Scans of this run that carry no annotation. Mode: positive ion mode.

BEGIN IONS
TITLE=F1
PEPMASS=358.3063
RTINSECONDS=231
256.9622 100
358.3066 58
341.0879 40
341.1164 7
98.9774 5
END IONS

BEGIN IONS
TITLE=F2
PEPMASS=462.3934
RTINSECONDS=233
427.3614 100
403.3532 92
445.3706 92
462.4003 67
444.3817 40
341.0193 24
165.0918 14
383.9657 9
427.1248 5
420.3736 5
195.0367 3
END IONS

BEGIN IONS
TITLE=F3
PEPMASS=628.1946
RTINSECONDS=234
371.1019 100
355.0702 85
628.1970 60
223.0632 27
445.1194 26
266.9997 25
341.0189 23
281.0509 22
429.0888 19
611.1767 12
207.0314 11
297.0833 9
593.1512 5
389.1174 5
241.0732 3
END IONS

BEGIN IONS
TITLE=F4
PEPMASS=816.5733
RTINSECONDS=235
816.5727 100
184.0738 16
798.5643 16
427.0068 2
186.0805 2
798.7383 2
716.4781 1
748.3758 1
731.4030 1
124.9985 1
END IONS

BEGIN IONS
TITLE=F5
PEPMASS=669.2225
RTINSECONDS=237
441.9928 100
618.0109 42
636.0272 24
440.9762 15
440.9847 15
669.2222 12
617.9855 12
636.0007 8
59.0618 4
END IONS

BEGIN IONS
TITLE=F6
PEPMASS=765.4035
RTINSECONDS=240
748.3755 100
542.2062 27
765.4084 21
579.5401 5
486.1496 5
378.1786 4
294.0878 3
END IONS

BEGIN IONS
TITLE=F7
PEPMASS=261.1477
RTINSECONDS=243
98.9762 100
160.0364 62
141.0072 62
99.9788 43
159.9981 7
158.9969 7
END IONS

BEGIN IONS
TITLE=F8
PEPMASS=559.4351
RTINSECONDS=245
529.3796 100
375.3313 84
541.4431 34
END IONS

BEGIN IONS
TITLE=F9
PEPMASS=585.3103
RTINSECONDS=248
195.0360 100
585.3178 45
524.9929 14
116.9705 13
197.0502 4
END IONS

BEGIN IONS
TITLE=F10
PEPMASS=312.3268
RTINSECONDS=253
312.3268 100
118.0880 44
74.1030 4
END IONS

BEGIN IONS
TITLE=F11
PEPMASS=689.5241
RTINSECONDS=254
689.5237 100
184.0722 25
648.4340 12
195.0377 3
END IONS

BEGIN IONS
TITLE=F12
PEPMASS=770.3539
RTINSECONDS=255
770.3532 100
770.4130 28
770.3213 16
770.1786 13
770.1218 5
770.5172 5
770.5505 3
770.0826 2
END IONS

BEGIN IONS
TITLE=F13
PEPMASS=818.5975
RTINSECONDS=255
818.5917 100
800.5751 14
184.0748 12
800.5947 9
759.4468 3
759.4331 2
104.1085 1
END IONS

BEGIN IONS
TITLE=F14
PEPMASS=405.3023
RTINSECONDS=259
195.0362 100
116.9678 47
405.2968 35
149.0244 21
275.1638 9
134.9807 6
323.0204 6
71.0912 6
261.1466 4
257.0392 4
241.0205 4
211.0310 4
84.0826 3
149.0374 3
END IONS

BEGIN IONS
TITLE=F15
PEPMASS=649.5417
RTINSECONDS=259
184.0732 100
185.0758 28
186.0772 21
331.1356 8
427.1521 8
301.1176 7
283.1071 6
255.1097 5
125.0015 4
445.1690 4
END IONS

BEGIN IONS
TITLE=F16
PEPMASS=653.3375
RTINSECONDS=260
653.3394 100
447.1657 12
189.0327 10
447.1815 7
383.1892 6
339.1718 6
369.1804 1
END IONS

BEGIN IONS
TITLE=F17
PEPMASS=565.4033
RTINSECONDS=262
371.0545 100
195.0355 26
565.4037 22
329.0076 17
310.9968 7
116.9686 4
268.9498 4
END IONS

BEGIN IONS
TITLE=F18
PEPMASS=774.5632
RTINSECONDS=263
774.5610 100
756.5557 54
184.0734 22
END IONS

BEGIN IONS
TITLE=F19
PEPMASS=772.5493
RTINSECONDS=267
772.5461 100
184.0728 15
653.4043 2
416.1901 2
713.4285 1
417.1929 1
770.1034 1
476.2649 1
712.4943 1
162.9428 1
623.3897 1
668.2715 1
561.4958 1
496.3343 1
622.4006 1
END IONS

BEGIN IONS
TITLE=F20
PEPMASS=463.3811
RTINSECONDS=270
463.3837 100
445.3613 49
195.0365 10
177.0895 3
167.0723 3
END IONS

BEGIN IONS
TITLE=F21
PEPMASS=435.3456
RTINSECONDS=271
435.3425 100
153.0547 58
337.2343 30
195.0352 30
281.1753 29
418.1662 29
125.0600 22
365.2685 19
267.1592 14
225.1076 13
221.1107 13
221.1553 13
323.2451 12
305.2478 11
167.1811 11
279.1994 11
277.2124 7
249.1816 7
235.2015 7
351.2553 4
249.1471 3
179.1078 3
109.0721 2
81.0711 2
END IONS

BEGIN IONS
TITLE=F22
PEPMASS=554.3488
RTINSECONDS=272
217.0183 100
371.1022 56
360.3216 50
355.0633 22
355.0792 5
END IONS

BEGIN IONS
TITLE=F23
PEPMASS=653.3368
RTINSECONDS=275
653.3436 100
597.1284 27
447.1674 15
548.9945 4
391.1024 3
245.0958 1
END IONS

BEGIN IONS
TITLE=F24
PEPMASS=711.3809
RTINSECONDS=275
711.3820 100
655.1467 91
614.1105 69
693.1647 37
642.1402 31
670.2113 27
59.0715 24
484.0269 23
655.1747 18
651.0197 18
613.1147 9
END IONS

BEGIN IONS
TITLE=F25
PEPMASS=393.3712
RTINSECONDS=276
149.0238 100
109.1022 64
376.2529 40
167.0319 37
67.0579 22
71.0904 18
256.9445 14
113.1362 9
232.9786 9
115.0773 6
376.2803 6
151.0296 4
END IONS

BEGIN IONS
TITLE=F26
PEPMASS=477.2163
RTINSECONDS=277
417.1594 100
335.1777 50
361.0959 33
279.1143 31
223.0503 13
271.2039 13
305.0313 9
215.1407 8
159.0818 6
243.1715 5
193.0429 4
213.1676 4
415.8336 3
241.0595 3
END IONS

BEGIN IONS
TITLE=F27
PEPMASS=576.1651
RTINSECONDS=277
479.0787 100
576.1692 98
520.1096 91
463.0518 81
315.0558 7
535.1284 6
END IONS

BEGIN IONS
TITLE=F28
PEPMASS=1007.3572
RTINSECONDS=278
1007.3557 100
895.2322 32
951.2938 20
479.0796 5
END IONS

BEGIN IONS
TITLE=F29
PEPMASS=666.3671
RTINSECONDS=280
666.3693 100
621.3109 97
509.1864 11
565.2496 8
433.1548 3
453.1245 3
END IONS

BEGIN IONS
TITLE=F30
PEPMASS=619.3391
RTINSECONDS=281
509.1920 100
619.3330 88
223.0542 40
129.0671 20
144.0902 11
END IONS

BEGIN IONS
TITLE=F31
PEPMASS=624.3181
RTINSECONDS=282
624.3187 100
512.1929 18
568.2542 14
511.1932 12
567.2533 7
455.1288 5
456.1289 4
510.1841 3
280.1198 3
336.1816 3
223.0520 2
224.0545 2
225.0572 2
281.1189 2
454.1215 2
435.1588 2
337.1837 2
273.2106 2
272.2104 2
279.1170 1
335.1759 1
436.1627 1
399.0647 1
622.3622 1
338.1878 1
215.1402 1
271.2078 1
216.1458 1
END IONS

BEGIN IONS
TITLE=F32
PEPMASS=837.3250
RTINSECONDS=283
837.3215 100
643.2909 96
217.0182 24
END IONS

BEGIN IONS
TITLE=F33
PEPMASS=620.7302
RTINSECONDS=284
509.1873 100
565.2482 86
335.1794 34
453.1238 32
271.2029 16
279.1140 16
223.0540 14
433.1505 9
213.1638 6
397.0526 5
415.1409 4
193.0408 4
241.0584 4
241.1933 3
END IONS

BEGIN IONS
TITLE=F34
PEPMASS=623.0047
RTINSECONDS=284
510.1877 100
566.2502 70
509.1833 38
454.1231 26
223.0516 22
336.1809 17
279.1146 16
453.1225 15
565.2516 13
335.1765 12
224.0551 12
280.1165 12
272.2071 11
271.2042 11
434.1572 10
567.2558 9
511.1846 9
433.1561 6
216.1460 5
215.1431 5
147.1171 4
241.0619 4
159.0795 3
397.0625 3
298.1302 3
END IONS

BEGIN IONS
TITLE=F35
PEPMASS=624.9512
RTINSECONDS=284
568.2491 100
565.2441 83
456.1221 52
455.1325 44
512.1967 36
511.1839 36
280.1143 27
567.2597 19
454.1374 17
223.0507 16
338.1916 15
337.1831 15
272.2053 13
568.2643 13
226.0639 12
454.1510 11
511.2041 9
159.0813 7
512.1847 6
281.1184 4
244.1754 4
217.1503 4
END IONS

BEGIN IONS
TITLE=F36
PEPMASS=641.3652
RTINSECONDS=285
624.3188 100
512.1918 15
568.2552 15
511.1915 11
623.3183 6
567.2573 5
456.1333 4
510.1848 3
455.1286 3
END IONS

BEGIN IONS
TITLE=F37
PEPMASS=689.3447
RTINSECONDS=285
689.3425 100
643.2918 19
69.0466 15
629.3469 10
621.2996 7
69.0586 4
648.3018 1
629.3032 1
END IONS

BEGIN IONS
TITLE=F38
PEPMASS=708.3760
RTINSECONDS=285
708.3799 100
621.3101 12
88.0765 9
184.0708 2
565.2475 2
706.1118 1
621.3394 1
509.1875 1
88.1159 1
279.1118 1
87.0564 1
345.0078 1
END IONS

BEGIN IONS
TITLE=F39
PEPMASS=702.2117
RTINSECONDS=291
702.2101 100
371.0986 61
355.0699 54
445.1224 51
429.0917 27
667.1721 16
341.0210 15
297.0799 13
266.9913 10
667.2117 9
685.1920 9
281.0505 9
223.0610 6
207.0250 5
297.0893 4
285.0329 3
73.0489 3
END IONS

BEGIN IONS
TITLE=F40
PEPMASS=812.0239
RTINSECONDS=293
618.0065 100
441.9911 12
515.9099 4
575.9620 4
END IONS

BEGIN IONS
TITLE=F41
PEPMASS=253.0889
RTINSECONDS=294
195.0349 100
116.9688 82
59.0631 29
253.0896 12
134.9799 6
152.9867 5
88.9380 3
END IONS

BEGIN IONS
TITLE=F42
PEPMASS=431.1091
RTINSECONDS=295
237.0845 100
195.0363 73
116.9673 22
431.1072 6
288.9216 4
152.9887 3
END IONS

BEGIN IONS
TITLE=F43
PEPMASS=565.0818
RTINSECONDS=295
371.0537 100
195.0348 31
329.0090 14
565.0812 8
310.9975 6
268.9482 5
END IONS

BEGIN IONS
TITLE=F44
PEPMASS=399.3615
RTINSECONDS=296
399.3593 100
338.9681 39
381.3387 24
299.1783 16
129.0568 10
255.1926 5
145.1026 4
END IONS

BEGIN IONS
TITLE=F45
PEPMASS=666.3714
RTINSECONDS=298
621.3151 100
666.3729 43
588.0477 19
509.1890 12
433.1660 7
606.0530 5
565.2350 5
END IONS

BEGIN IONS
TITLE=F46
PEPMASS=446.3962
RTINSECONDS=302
428.3889 100
290.2914 13
139.0757 8
308.3022 7
307.3018 6
289.2877 5
95.0850 4
418.3859 4
140.0774 4
400.3621 3
202.1210 3
164.1075 3
203.1291 3
193.0866 3
END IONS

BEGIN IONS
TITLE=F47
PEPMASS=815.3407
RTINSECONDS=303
815.3378 100
195.0354 75
603.0277 62
621.0388 49
797.0591 36
427.0085 34
116.9681 6
324.9084 6
785.0198 5
427.0346 5
754.9888 4
698.5421 3
639.4512 3
445.0099 3
END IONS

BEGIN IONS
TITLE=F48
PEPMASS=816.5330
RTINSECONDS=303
195.0355 100
184.0735 37
697.5387 34
758.6063 25
698.5408 20
756.5435 17
116.9710 15
758.5637 11
754.4850 9
196.0344 6
757.4423 6
699.5407 6
END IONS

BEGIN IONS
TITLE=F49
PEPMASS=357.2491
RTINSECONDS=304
357.2520 100
348.2427 33
162.9479 33
236.2401 14
118.9229 14
136.9276 11
264.2713 10
86.0971 3
93.0752 2
180.9523 2
121.1021 1
315.9949 1
296.9551 1
239.1455 1
END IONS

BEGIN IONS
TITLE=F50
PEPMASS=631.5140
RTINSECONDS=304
376.2580 100
572.3687 32
512.4292 25
302.1835 21
631.5201 16
530.4272 14
614.4822 11
358.2454 11
614.5081 9
195.0329 5
END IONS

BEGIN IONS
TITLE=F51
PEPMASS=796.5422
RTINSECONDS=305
796.5515 100
184.0742 14
514.4566 6
698.5399 5
737.4820 4
697.5261 3
638.4422 3
638.4633 3
514.4773 2
613.4703 1
613.5096 1
744.5054 1
714.4820 1
713.5057 1
514.4309 1
304.0254 1
146.9788 1
END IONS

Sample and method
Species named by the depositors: Homo sapiens/Rattus norvegicus
Study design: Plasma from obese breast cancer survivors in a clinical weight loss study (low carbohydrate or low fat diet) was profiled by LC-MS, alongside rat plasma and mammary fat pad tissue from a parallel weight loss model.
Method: QTOF positive mode
Dataset: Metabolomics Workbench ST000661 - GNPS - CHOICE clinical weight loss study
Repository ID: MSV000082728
